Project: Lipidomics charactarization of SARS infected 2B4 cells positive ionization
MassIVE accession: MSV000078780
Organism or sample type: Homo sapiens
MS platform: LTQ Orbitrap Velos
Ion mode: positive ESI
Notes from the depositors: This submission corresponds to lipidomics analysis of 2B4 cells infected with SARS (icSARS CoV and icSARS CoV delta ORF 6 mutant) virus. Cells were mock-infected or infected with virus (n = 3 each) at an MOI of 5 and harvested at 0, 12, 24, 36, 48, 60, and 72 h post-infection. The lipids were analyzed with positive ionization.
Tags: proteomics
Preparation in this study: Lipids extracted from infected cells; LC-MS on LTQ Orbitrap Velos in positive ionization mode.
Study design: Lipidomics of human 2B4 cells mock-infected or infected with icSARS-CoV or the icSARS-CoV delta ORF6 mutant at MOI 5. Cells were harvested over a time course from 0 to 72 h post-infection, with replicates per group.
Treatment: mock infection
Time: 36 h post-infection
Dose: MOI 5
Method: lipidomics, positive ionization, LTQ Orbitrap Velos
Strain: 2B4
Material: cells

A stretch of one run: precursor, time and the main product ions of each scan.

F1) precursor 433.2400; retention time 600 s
#mz,rel. int.
119.1294,63
134.9976,90
136.0484,67
191.0945,22
209.0384,21
235.1616,35
236.2392,50
265.1055,26
266.1306,21
281.1879,50
283.1205,22
297.1454,35
298.0918,43
299.1173,35
317.1820,25
319.0485,23
320.8938,101
322.2502,33
322.9625,65
331.2998,21
339.1760,22
349.0703,21
359.1836,29
363.0626,75
373.2527,34
377.1699,63
379.6898,34
387.2426,61
389.1916,29
391.2769,27
397.2192,54
398.2054,40
405.1542,36
415.1921,411
416.2422,999
433.2426,99

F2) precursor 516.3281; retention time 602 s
#mz,rel. int.
119.1109,30
227.0775,22
228.0689,21
229.0255,169
271.1493,47
289.2645,23
366.2044,33
375.2444,55
381.4320,24
382.1725,58
398.2256,28
399.2378,31
411.1815,23
413.2930,27
415.2256,254
425.3449,28
427.3012,36
439.2496,33
440.2393,85
441.2853,36
442.2454,46
444.7736,23
452.4999,40
453.3361,56
456.3131,34
460.2372,87
470.2351,123
472.2350,25
480.2856,42
481.2598,283
486.1223,61
488.3062,27
497.3518,35
498.2847,561
499.2662,999
507.4284,84

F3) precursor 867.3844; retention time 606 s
#mz,rel. int.
264.1985,21
282.9878,45
339.4155,31
437.1825,999
446.9654,27
453.2711,485
528.2347,22
538.3384,22
585.5989,125
607.5493,110
625.4248,49
627.7535,27
644.4211,25
656.4304,23
668.6130,72
682.4762,66
706.1479,23
733.4223,27
773.6008,21
779.6052,22
787.8003,34
789.7529,38
804.4910,38
807.3309,55
811.3306,27
814.4012,40
821.4172,45
823.8179,37
826.6705,31
831.4813,42
832.4621,77
835.0281,23
836.1473,29
837.4747,28
849.3705,361
850.3760,109

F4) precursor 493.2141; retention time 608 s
#mz,rel. int.
135.0323,23
209.0920,38
235.0475,26
250.1387,692
266.1360,894
325.1491,38
395.2801,33
458.2297,37
475.2641,135
476.1742,999
476.9659,22

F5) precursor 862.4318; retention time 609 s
#mz,rel. int.
283.0187,52
432.2032,85
547.2823,61
602.5888,78
649.5440,46
651.5506,385
663.6451,95
675.6542,43
677.5023,690
679.1236,54
695.4045,248
728.6006,46
748.2955,43
756.3843,62
760.5966,52
761.5529,55
764.6142,46
770.2323,52
775.5139,97
786.3586,51
800.6327,41
802.5985,79
806.3640,95
809.6349,76
811.5170,60
816.4138,149
817.4292,61
818.5153,207
826.5140,80
827.4173,999
830.2762,51
834.4079,62
843.7015,72
844.4988,789
845.4605,820
862.4200,812

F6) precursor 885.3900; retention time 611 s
#mz,rel. int.
133.0634,43
133.1043,30
226.2528,30
265.0059,55
271.3148,32
283.0164,999
453.1840,177
454.1865,330
455.1895,218
483.2942,31
603.5291,141
699.2700,32
823.9528,32
885.3929,44

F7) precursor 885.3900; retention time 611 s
#mz,rel. int.
282.9395,83
453.1775,639
454.1819,999
455.1744,698
603.5544,41
625.5487,209
734.3975,21
850.4824,21
867.5734,58
868.4544,38

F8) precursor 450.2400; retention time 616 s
#mz,rel. int.
237.0681,30
298.1979,24
299.1434,35
316.2818,31
339.1553,23
361.3298,29
377.1743,33
379.2512,33
380.2040,30
383.0868,64
386.9214,27
393.2357,43
394.0976,98
395.1484,26
404.1930,40
406.2605,22
414.4096,40
415.2498,94
422.3172,27
431.3146,61
432.2546,351
433.1917,999
441.1300,32
450.2393,81

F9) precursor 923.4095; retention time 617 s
#mz,rel. int.
279.2393,82
298.9901,118
313.3851,85
343.1377,78
493.1877,142
495.2210,153
585.4367,101
603.4450,78
627.5233,77
641.5737,130
649.6696,137
663.6204,999
681.6342,129
695.0618,79
747.6646,112
763.6224,149
773.2827,250
787.5419,128
789.2631,130
816.5261,81
829.4083,155
835.4769,110
838.6203,78
848.1304,139
849.7228,182
851.5421,88
863.9728,92
867.4094,90
870.4082,173
877.4692,154
879.6411,94
887.4620,165
888.5615,165
905.4466,943
906.4871,298
907.4526,102

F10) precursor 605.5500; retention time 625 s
#mz,rel. int.
135.0359,68
137.0243,35
149.0662,62
151.0930,65
163.1445,52
165.0890,36
247.1735,196
249.1923,78
265.1843,999
266.1763,82
267.2088,372
311.1573,37
320.2981,41
321.2456,195
322.3009,33
323.3271,61
341.2142,80
469.1581,132
470.2299,35
491.0933,104
511.2332,57
531.4848,171
545.3641,39
549.4028,61
559.2767,80
561.2689,37
562.3533,34
569.1894,72
570.3272,148
571.3842,35
573.2178,34
575.3138,53
577.4118,37
587.3067,426
588.3396,490
589.2718,60

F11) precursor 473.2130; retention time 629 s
#mz,rel. int.
119.0364,999
133.0653,22
199.0358,30
251.0901,31
337.1060,68
353.0925,57
386.0639,47
387.0800,103
401.1575,42
413.2883,30
417.1992,29
427.2307,76
437.2009,20
455.1818,731
456.2040,56

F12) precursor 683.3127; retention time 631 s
#mz,rel. int.
269.2026,10
417.2768,10
460.7144,6
495.1667,7
498.4512,24
525.3118,7
529.3016,6
547.2806,8
549.1179,7
553.4344,7
569.2719,18
577.2804,7
583.3638,7
584.6086,8
589.2527,6
590.8419,7
595.1100,12
595.9962,8
603.3633,8
607.2701,7
609.2852,6
620.3927,6
623.4125,13
627.3669,14
637.2322,28
639.3730,18
645.6875,7
647.4100,13
648.4136,45
651.2997,8
653.4114,17
655.2698,10
665.3865,137
666.3626,108
674.8204,43
683.3176,999

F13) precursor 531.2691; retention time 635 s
#mz,rel. int.
119.0328,316
133.0003,313
151.0372,32
157.0304,44
187.1058,33
199.0681,50
205.1253,22
217.0442,62
220.0891,20
229.0759,30
235.1150,679
237.1369,96
243.0632,292
245.1004,37
247.0792,53
253.1090,21
261.0730,116
277.0760,45
279.0832,149
295.0884,52
307.0764,726
395.2201,21
397.1799,522
402.2657,29
403.2695,42
411.1636,999
513.2416,67

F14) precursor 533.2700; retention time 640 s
#mz,rel. int.
100.0735,35
119.0846,999
120.0879,632
121.0908,84
133.0639,100
134.0670,54
149.0220,164
153.0079,30
193.0486,52
195.7674,40
203.1324,30
205.9120,35
273.0395,49
415.2075,45
417.2929,37
419.2265,75
453.2119,67
497.2470,47
533.2773,63

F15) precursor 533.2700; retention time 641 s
#mz,rel. int.
119.0171,453
120.0188,256
132.9817,386
133.9926,199
217.0560,54
218.0387,52
235.0963,529
236.0872,641
237.0774,243
238.1222,57
243.0313,244
244.0566,228
245.0507,133
247.1190,73
248.0898,58
261.0300,108
262.0662,128
263.0678,50
279.0505,145
280.0720,122
281.0625,64
307.0594,502
308.0594,600
309.0804,268
397.1758,216
398.1751,563
399.1588,320
411.1679,266
412.1493,999
413.1578,666
473.1996,65
497.2175,64
498.2722,62
514.2730,53
515.2706,958
516.2512,526

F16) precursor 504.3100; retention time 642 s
#mz,rel. int.
363.2797,33
401.1615,21
415.1826,158
416.2510,22
417.1543,43
419.1725,40
430.2062,41
444.1748,27
458.1719,49
459.2487,64
460.2827,27
468.1704,22
469.2068,228
486.2218,241
487.2540,999
495.5521,39

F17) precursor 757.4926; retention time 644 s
#mz,rel. int.
184.1545,46
269.0977,57
281.0518,132
307.2074,44
338.4182,37
339.2507,82
343.1580,999
415.3055,38
429.2009,37
437.2146,625
438.2927,85
469.4254,37
489.3041,37
493.4589,43
503.2730,55
569.5178,53
587.5200,41
603.6165,239
605.2923,37
617.8494,37
623.3174,102
624.1658,53
695.5037,68
697.4025,78
703.7168,49
705.4744,36
711.5914,106
713.2049,52
714.5723,72
721.3746,61
722.4698,327
725.2097,76
726.5838,37
739.4977,709
740.4310,400
744.7175,43

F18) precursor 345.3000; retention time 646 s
#mz,rel. int.
97.0644,21
153.0888,24
203.1063,61
229.2524,20
233.1490,169
239.0695,23
240.2305,36
241.2343,80
242.2373,150
245.1471,28
249.1427,29
263.1602,22
271.1225,999
299.1946,55
303.1367,23
307.1845,86
313.2183,28
317.2058,65
327.0893,21
327.1951,34

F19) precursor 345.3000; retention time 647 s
#mz,rel. int.
240.1972,317
241.1989,515
242.1956,999
242.9830,23
271.0807,142
327.1638,55

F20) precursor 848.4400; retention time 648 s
#mz,rel. int.
246.1167,38
277.0876,23
297.1003,40
320.2563,25
397.2160,100
415.1942,348
416.2330,999
417.2533,481
419.2546,70
432.2671,679
433.3382,483
434.1705,317
436.8431,32
437.6676,30
463.8508,29
467.3492,22
483.2187,35
533.4546,106
554.9853,48
567.0745,31
624.6061,23
649.6094,100
663.7983,40
678.7346,48
715.0687,52
739.2451,41
747.6401,157
759.2472,87
776.4807,76
791.4352,43
793.5975,24
795.4156,67
812.6061,30
813.5811,158
830.2927,173
830.9634,108

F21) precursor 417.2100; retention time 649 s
#mz,rel. int.
119.0846,999
120.0879,655
121.0912,168

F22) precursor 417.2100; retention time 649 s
#mz,rel. int.
91.0649,38
119.0392,999
120.0370,666
121.0510,191
126.9720,70
127.9822,40
128.9701,26
132.9969,50
134.0018,33
248.0665,25
249.1293,21
278.0831,50
279.0638,76
280.0915,24
281.0761,29
295.0701,55
296.1024,179
297.0799,247
399.1853,22

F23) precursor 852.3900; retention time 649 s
#mz,rel. int.
95.1279,35
116.9532,29
123.9695,35
153.8180,33
206.9385,39
233.7857,36
275.1988,43
280.0135,34
387.0995,35
418.6992,41
437.1895,999
438.1929,928
485.5296,34
553.2552,64
584.0234,40
617.6251,34
716.2261,35
768.0503,35

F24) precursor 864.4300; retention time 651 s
#mz,rel. int.
257.2029,30
301.2382,24
309.1489,27
353.1844,21
653.5352,200
679.4742,171
759.5443,50
808.3263,30
811.5306,24
829.4886,107
846.4705,99
847.5961,999
848.4504,41
853.1371,21

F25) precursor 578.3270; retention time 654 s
#mz,rel. int.
209.0543,31
239.1773,22
265.2173,45
393.1801,52
543.2968,999
561.3384,179

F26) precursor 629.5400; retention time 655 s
#mz,rel. int.
145.0265,24
161.0548,22
163.0978,32
173.0728,25
175.0966,36
185.1348,22
189.1480,29
201.1243,28
203.1033,47
205.1292,21
215.1232,26
267.1953,65
269.1949,36
270.1920,42
271.2230,84
289.2382,70
327.2434,32
341.3015,999
342.2906,744
343.2779,351
344.2712,23
345.2553,297
555.5326,35
573.4572,32
586.7625,25
611.3262,73
612.2782,104

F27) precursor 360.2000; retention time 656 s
#mz,rel. int.
161.0337,30
162.0445,28
163.0601,22
191.0773,644
192.0644,999
193.0764,830
316.2618,50
325.1574,48
342.1971,38

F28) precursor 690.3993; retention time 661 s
#mz,rel. int.
401.2153,74
473.2636,49
529.2705,65
583.3232,546
601.3297,999
655.3760,98
672.3354,87
673.3976,936

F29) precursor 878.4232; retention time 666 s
#mz,rel. int.
357.0371,98
409.2237,104
445.3094,155
447.2963,724
477.2717,116
563.5720,133
572.4335,124
577.6291,419
598.4113,87
649.3246,138
664.4481,126
666.1995,110
679.8532,174
682.6874,101
693.5970,260
708.8795,100
742.4659,105
744.3431,106
766.2713,106
770.3692,109
771.5227,140
779.4408,122
793.4614,148
802.3913,153
803.5338,172
805.6217,86
818.6861,134
822.3783,104
832.3276,92
834.5048,135
843.5609,947
856.8772,104
860.5239,999
861.3972,780
862.4471,117
871.4000,85

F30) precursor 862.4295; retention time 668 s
#mz,rel. int.
236.1596,76
415.0741,147
447.4497,151
448.7017,142
479.4463,71
517.4369,105
537.6420,106
547.2576,92
548.4297,91
593.3835,86
601.3790,142
643.2759,68
651.5573,744
653.7125,89
655.7670,151
657.2698,135
677.6071,999
699.0074,86
701.4398,98
705.5746,70
706.5511,124
747.4118,81
751.3955,194
755.5765,83
763.3655,77
765.4171,116
768.3630,106
774.6930,98
775.5848,76
789.4161,70
809.4252,131
819.6699,85
827.4323,697
830.4041,136
844.5759,726
845.4436,784

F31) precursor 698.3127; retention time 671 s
#mz,rel. int.
106.0644,183
132.0433,837
138.0539,30
150.0537,895
192.0993,37
225.1011,52
241.0819,20
243.1108,153
249.0639,196
269.0900,524
287.1003,261
288.0135,21
297.1571,126
305.1100,75
323.1363,999
341.1468,651
356.1354,52
395.1948,30
413.2021,132
472.1857,66
544.2415,24
681.2958,32

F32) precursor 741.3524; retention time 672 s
#mz,rel. int.
201.0526,66
323.0941,50
329.1152,39
341.1102,41
401.1816,107
419.2120,38
451.1622,123
469.1603,40
523.2471,63
535.2413,28
541.2496,290
595.2666,24
607.3185,76
643.3349,26
651.2803,999
669.2886,518
669.9167,23
697.3776,233
705.3195,67
706.2679,54
723.3542,263
724.3572,20

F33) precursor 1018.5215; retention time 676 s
#mz,rel. int.
305.9048,102
347.0995,98
507.9173,113
573.8325,100
583.3942,170
601.0908,92
662.7648,110
693.5800,92
726.2893,128
739.5060,97
747.2506,104
767.3854,164
772.5533,100
781.6323,158
801.5107,130
815.2721,107
882.5884,106
899.5126,105
908.8978,92
917.7063,184
929.7615,103
933.6590,250
942.5393,113
946.9391,106
958.6051,353
962.2727,99
963.1771,93
965.4953,227
966.2094,251
974.3421,100
982.9903,205
983.6831,646
989.9177,106
997.7943,145
1000.4788,999
1001.6527,377

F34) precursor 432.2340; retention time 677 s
#mz,rel. int.
227.0729,117
229.0451,143
297.1426,22
298.1775,50
414.3793,66
415.1902,999
423.8417,25

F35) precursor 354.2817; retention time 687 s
#mz,rel. int.
103.0745,999
175.0974,795
337.1679,478

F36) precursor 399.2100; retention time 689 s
#mz,rel. int.
119.0525,999
120.0230,43
129.0169,90
133.0045,65
133.9895,25
151.0273,22
249.1160,38
261.0647,187
263.0985,145
279.1035,362
285.1010,29
299.1196,77
329.1386,45
343.1463,31
353.1734,39
361.2562,24
363.1845,55
371.2349,25
381.2012,205

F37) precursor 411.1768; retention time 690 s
#mz,rel. int.
105.0442,30
111.0142,109
119.0386,103
133.0237,999
135.0108,50
187.0785,24
197.0212,33
201.0422,60
213.0511,38
215.0696,642
243.0718,300
261.0933,519
263.0495,30
277.0822,452
283.0906,22
347.1341,32
355.1586,39
365.2348,84
375.1938,39
393.2202,327
394.3187,39
402.3388,57

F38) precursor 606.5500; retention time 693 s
#mz,rel. int.
135.0393,34
137.0556,24
149.0488,24
151.0707,24
165.1650,19
219.0541,19
237.0956,19
247.2069,72
248.1934,22
249.2141,28
265.2093,373
266.2065,138
267.2163,139
268.2229,54
321.2611,81
322.3418,31
341.2870,23
393.2275,18
494.2846,36
495.2953,95
531.5618,46
532.5317,48
553.2635,83
571.2977,743
588.3260,51
589.3205,60
606.5566,999

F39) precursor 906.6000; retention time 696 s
#mz,rel. int.
243.2658,85
273.2957,81
473.3327,65
583.9663,67
591.4106,82
599.4363,73
605.5571,454
608.4127,60
622.4211,75
627.4756,139
645.4635,104
646.5910,292
650.6985,64
657.3082,94
709.4046,82
721.5362,139
744.7928,74
817.4783,85
818.2852,62
825.4545,67
832.6281,134
844.6027,64
846.3811,67
860.3722,109
861.3160,135
866.4081,62
870.5148,69
871.5715,999
875.1418,63
876.8303,80
877.8298,133
880.1099,94
888.4786,752
889.3491,669
890.6465,77
897.4988,64

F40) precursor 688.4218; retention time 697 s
#mz,rel. int.
257.2999,29
301.2927,27
471.2809,21
503.4141,37
541.3273,23
547.3894,29
549.0558,27
590.4661,24
597.4108,23
601.3777,25
627.7073,29
628.6318,21
636.8842,26
642.2913,33
653.2819,203
670.2938,279
671.4891,999
672.1852,24
680.2003,21
